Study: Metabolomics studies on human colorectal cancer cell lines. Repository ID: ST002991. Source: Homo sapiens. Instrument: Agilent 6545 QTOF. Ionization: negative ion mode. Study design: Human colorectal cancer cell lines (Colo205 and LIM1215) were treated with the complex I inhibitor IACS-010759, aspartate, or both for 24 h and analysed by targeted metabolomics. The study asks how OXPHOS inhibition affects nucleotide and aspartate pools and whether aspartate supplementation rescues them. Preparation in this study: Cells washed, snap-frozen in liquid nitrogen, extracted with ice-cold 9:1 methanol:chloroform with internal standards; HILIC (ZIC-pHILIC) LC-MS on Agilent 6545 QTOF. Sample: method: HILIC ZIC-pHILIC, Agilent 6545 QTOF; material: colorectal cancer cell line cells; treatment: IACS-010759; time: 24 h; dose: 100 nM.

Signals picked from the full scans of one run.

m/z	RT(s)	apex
129.056	431	1.1e4
124.991	431	1.1e4
133.991	461	2.8e4
134.006	464	1.3e4
417.096	481	1.9e4
435.106	481	1.4e4
435.106	488	1.3e4
249.995	501	1.2e5
435.106	502	1.5e4
435.084	513	2.8e4
187.061	523	1.7e4
417.095	527	1.7e4
252.015	531	1.5e4
417.095	550	1.6e4
128.021	560	2.1e4
437.214	560	1.7e4
219.125	562	1.3e4
322.098	562	1.1e4
218.120	564	1.3e5
218.103	564	2.4e5
322.077	565	2.1e4
281.099	565	1.7e4
86.000	566	1.8e4
435.106	576	1.3e4
164.002	581	1.3e4
82.966	584	1.7e4
82.954	585	3.3e4
84.951	587	1.2e4
130.051	592	1.4e4
166.034	603	5.9e4
166.018	604	1.1e5
190.072	608	1.7e4
181.050	608	1.6e4
417.096	610	1.6e4
196.028	617	1.3e4
435.107	618	1.1e4
435.106	636	1.2e4
417.096	637	1.5e4
160.061	649	3.1e4
160.077	650	1.5e4
417.095	655	1.4e4
164.087	658	6.0e4
89.025	658	1.3e5
89.036	658	6.5e4
270.975	658	1.2e4
164.072	660	1.2e5
115.021	660	1.3e4
188.046	660	1.2e4
187.042	663	1.5e5
187.058	663	7.8e4
186.062	663	2.0e4
186.046	667	4.3e4
146.061	669	1.3e4
146.045	671	3.0e4
417.096	671	1.5e4
61.989	686	3.4e4
146.966	687	1.2e4
983.999	690	3.2e4
61.999	696	1.7e4
217.100	700	2.4e4
217.083	702	5.0e4
213.013	706	1.1e4
130.087	709	1.0e5
136.107	709	3.1e4
279.079	711	1.3e4
130.100	712	4.8e4
128.049	713	3.8e5
129.039	713	4.7e4
136.121	713	1.5e4
155.010	714	1.6e4
129.052	715	2.4e4
111.020	715	1.8e4
128.035	715	9.9e5
279.059	715	2.4e4
302.000	721	3.0e4
190.014	721	1.2e4
302.020	723	1.4e4
126.905	725	2.0e4
187.072	737	1.9e4
192.033	746	3.3e4
130.087	746	1.2e5
130.100	746	6.0e4
192.049	746	1.5e4
417.096	746	1.5e4
147.064	749	1.5e4
84.046	750	1.5e4
98.037	750	1.1e4
146.046	751	6.6e5
146.061	752	2.5e5
116.048	752	1.8e4
116.035	754	3.8e4
74.035	754	1.5e4
74.025	754	3.1e4
320.011	754	1.7e4
98.025	756	2.2e4
124.991	765	1.2e4
128.021	765	1.3e4
417.095	766	1.4e4
148.059	771	2.4e4
148.044	772	4.9e4
203.100	777	1.4e4
157.065	779	1.3e4
171.066	780	1.3e5
171.082	780	6.4e4
203.082	780	2.5e4
127.076	781	2.0e4
157.050	783	2.6e4
187.097	790	1.3e4
151.026	794	1.6e4
417.096	808	1.4e4
135.045	809	1.6e4
179.035	809	5.2e4
179.051	810	2.6e4
149.045	840	1.4e4
116.085	842	4.1e4
122.099	842	1.3e4
116.072	844	8.1e4
122.086	844	2.7e4
212.023	853	1.1e4
114.070	864	2.4e4
114.056	865	4.8e4
417.096	867	1.2e4
287.052	872	1.8e4
111.020	876	1.1e4
136.047	877	1.2e4
239.022	878	1.4e4
308.994	878	1.2e4
334.991	878	1.1e4
135.030	879	6.4e5
135.044	879	2.4e5
129.034	882	1.5e4
239.003	883	2.6e4
129.019	884	3.1e4
151.061	886	1.1e4
85.030	888	1.6e4
180.083	888	5.4e4
180.067	890	1.2e5
354.031	890	1.8e4
167.021	892	2.1e4
181.070	894	1.2e4
245.043	894	4.3e4
115.016	895	3.3e4
245.062	895	2.2e4
115.004	897	6.8e4
71.014	897	2.0e4
417.096	897	1.3e4
191.056	899	1.5e4
352.098	905	1.1e4
313.931	915	1.2e4
172.973	916	6.2e4
154.962	917	2.6e4
172.958	920	1.3e5
165.040	922	8.0e4
154.947	922	4.7e4
165.055	922	4.0e4
352.077	922	2.2e4
173.957	922	1.4e4
352.097	924	1.1e4
417.096	925	1.4e4
179.055	931	1.1e4
215.049	934	3.6e4
215.032	935	7.0e4
308.097	938	2.2e4
289.068	939	1.2e4
210.931	941	6.0e4
286.931	941	3.1e4
417.095	941	1.4e4
435.083	941	1.3e4
208.951	942	7.5e4
955.969	943	8.6e4
957.966	943	3.0e4
209.934	943	1.6e4
210.948	943	3.1e4
170.833	943	1.5e4
208.934	944	1.5e5
286.911	944	6.1e4
288.908	946	2.9e4
288.927	946	1.5e4
956.971	947	1.7e4
80.917	947	1.4e4
168.836	947	1.1e4
232.924	949	6.7e4
232.943	949	3.3e4
346.871	949	1.2e4
233.924	949	1.1e4
291.065	951	1.4e4
172.831	951	1.4e4
217.047	955	1.6e4
223.068	956	9.9e4
225.083	956	1.8e4
223.086	957	5.0e4
195.067	957	1.5e4
225.066	958	3.5e4
187.091	959	3.7e4
195.051	960	2.8e4
417.095	962	1.2e4
187.108	963	2.0e4
662.100	963	1.8e4
540.052	963	1.5e4
313.930	970	1.4e4
